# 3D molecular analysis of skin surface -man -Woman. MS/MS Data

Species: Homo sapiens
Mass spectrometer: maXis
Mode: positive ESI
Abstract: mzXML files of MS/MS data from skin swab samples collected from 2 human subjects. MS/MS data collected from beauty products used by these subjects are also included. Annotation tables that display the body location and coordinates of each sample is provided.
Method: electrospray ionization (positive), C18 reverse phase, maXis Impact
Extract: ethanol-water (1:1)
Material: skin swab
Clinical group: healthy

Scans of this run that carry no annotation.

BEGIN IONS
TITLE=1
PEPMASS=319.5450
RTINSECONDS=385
317.2362 100
266.1948 53
105.0783 48
178.9816 46
177.1075 45
190.9251 43
98.9822 42
177.9107 35
202.0478 32
END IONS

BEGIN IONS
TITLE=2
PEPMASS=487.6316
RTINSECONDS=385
142.9378 100
407.2741 75
425.1951 74
365.1414 53
154.8872 48
485.9263 39
365.2120 38
237.1492 37
372.0683 37
209.9655 36
319.2165 36
398.1835 36
138.9375 36
263.1266 36
319.2450 36
76.0618 35
251.1264 32
383.2761 32
475.9832 32
458.4990 31
279.1337 30
442.2200 30
406.1725 29
485.8079 29
181.0958 28
247.1354 28
453.2785 28
392.6767 27
485.2073 27
183.9663 27
227.1946 27
275.1924 27
276.1933 27
365.1816 27
401.1624 27
217.9619 26
END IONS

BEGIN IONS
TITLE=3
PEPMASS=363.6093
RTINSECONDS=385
243.0986 100
323.1775 86
273.2288 75
133.0795 71
328.0020 71
195.1193 68
105.0680 67
257.2444 62
319.2696 62
113.1331 57
303.3004 49
214.0932 48
246.2665 36
178.1335 25
END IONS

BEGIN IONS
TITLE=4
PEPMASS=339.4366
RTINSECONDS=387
142.9377 100
294.0961 54
324.3226 43
337.1039 42
256.1255 41
279.1531 41
301.1420 41
192.0369 37
86.0066 32
146.1886 31
330.0117 28
337.3304 28
223.2149 26
254.9901 24
END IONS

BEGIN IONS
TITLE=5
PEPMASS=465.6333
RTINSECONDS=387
385.2906 100
386.2941 44
463.3092 21
381.2218 17
305.1600 14
387.2937 14
446.2866 14
188.0984 14
425.1818 14
371.2277 14
138.9115 13
443.9193 13
195.1398 13
365.1505 13
463.2688 13
408.3219 12
225.1719 12
277.2286 12
423.1656 12
289.0853 12
140.0675 11
424.1342 11
175.0903 11
211.1544 11
292.2600 11
319.1768 11
332.2271 11
384.9052 11
440.3553 10
442.1899 10
306.1652 10
443.1652 10
418.2344 10
176.0340 9
227.9207 9
END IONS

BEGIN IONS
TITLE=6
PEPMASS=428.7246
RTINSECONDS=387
309.2756 100
274.0347 18
308.3727 16
324.8531 16
333.0072 15
367.7402 15
313.1316 14
411.3281 13
299.1912 13
310.2780 13
351.1717 13
409.3074 13
115.0711 12
242.9619 12
390.1452 12
347.3274 12
376.0963 12
421.2383 11
368.3224 10
157.1033 10
345.1618 10
291.2542 10
311.2861 10
411.2739 10
410.3142 9
419.0241 9
323.3130 9
267.2080 8
425.7540 8
357.7073 8
END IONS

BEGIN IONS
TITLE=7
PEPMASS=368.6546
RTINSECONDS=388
310.1604 100
311.0685 100
283.2690 94
222.0424 87
224.8138 81
328.2043 76
327.2009 72
238.9782 70
307.1895 70
345.2105 70
257.0564 65
154.1105 61
326.2997 57
366.1416 57
329.1954 56
233.0764 54
353.2737 54
286.1568 52
325.1902 46
366.9928 46
301.1420 44
265.0368 39
344.3603 30
298.1666 24
214.2299 9
END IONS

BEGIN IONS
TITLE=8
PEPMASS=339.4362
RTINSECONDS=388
142.9379 100
301.1365 98
300.6764 60
175.2037 52
317.1758 52
129.0575 51
275.1922 49
169.1219 48
235.1618 48
135.0027 44
268.7422 44
144.9286 38
237.2194 37
297.1715 36
141.1055 32
139.8699 25
162.0288 18
318.2431 17
296.1469 16
258.9063 15
334.9963 8
END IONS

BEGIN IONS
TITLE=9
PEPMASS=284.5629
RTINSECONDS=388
215.0433 100
177.1683 79
280.1681 75
225.0438 73
252.8125 73
230.1912 68
109.0965 66
128.0627 64
269.1859 64
282.2699 64
176.9856 54
193.2382 48
134.0567 46
240.2379 46
245.1470 38
END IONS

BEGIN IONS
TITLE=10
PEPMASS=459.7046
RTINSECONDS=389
319.9916 100
458.1962 100
160.0898 98
331.2166 96
422.1375 94
439.2668 92
351.2056 83
372.1623 83
361.2420 79
393.2088 79
418.1047 79
289.8404 77
443.2075 77
333.2073 71
419.3422 71
410.2824 67
271.1184 65
351.1422 65
423.1641 65
443.3499 65
217.9323 63
456.2819 63
394.1640 62
457.3170 62
121.0146 60
457.2683 58
302.9264 56
371.0096 56
363.1426 54
442.2907 54
324.1080 40
END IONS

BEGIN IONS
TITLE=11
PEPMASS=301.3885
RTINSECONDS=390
137.1310 100
231.0980 91
221.0037 87
222.1053 84
258.2487 80
265.2547 80
253.1073 73
205.1963 67
229.0280 67
299.0647 65
122.1313 64
123.1139 47
296.9869 47
226.9793 44
265.3130 44
END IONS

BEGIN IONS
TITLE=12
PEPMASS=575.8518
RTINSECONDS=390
301.1370 100
574.3445 42
213.8463 29
573.3425 28
115.1034 28
380.4270 28
177.1236 26
560.9383 26
126.0984 24
189.1619 24
375.1989 24
271.9745 24
573.6846 24
394.9156 23
545.7620 23
573.8436 23
553.3265 22
253.1326 22
302.1350 22
295.1624 21
324.1946 21
403.1897 21
261.1461 21
311.1923 21
541.3187 21
167.1385 20
227.0512 20
227.2041 20
439.1509 19
573.4512 19
109.0967 19
282.9527 19
335.2228 19
255.2387 18
339.1792 18
363.3026 18
END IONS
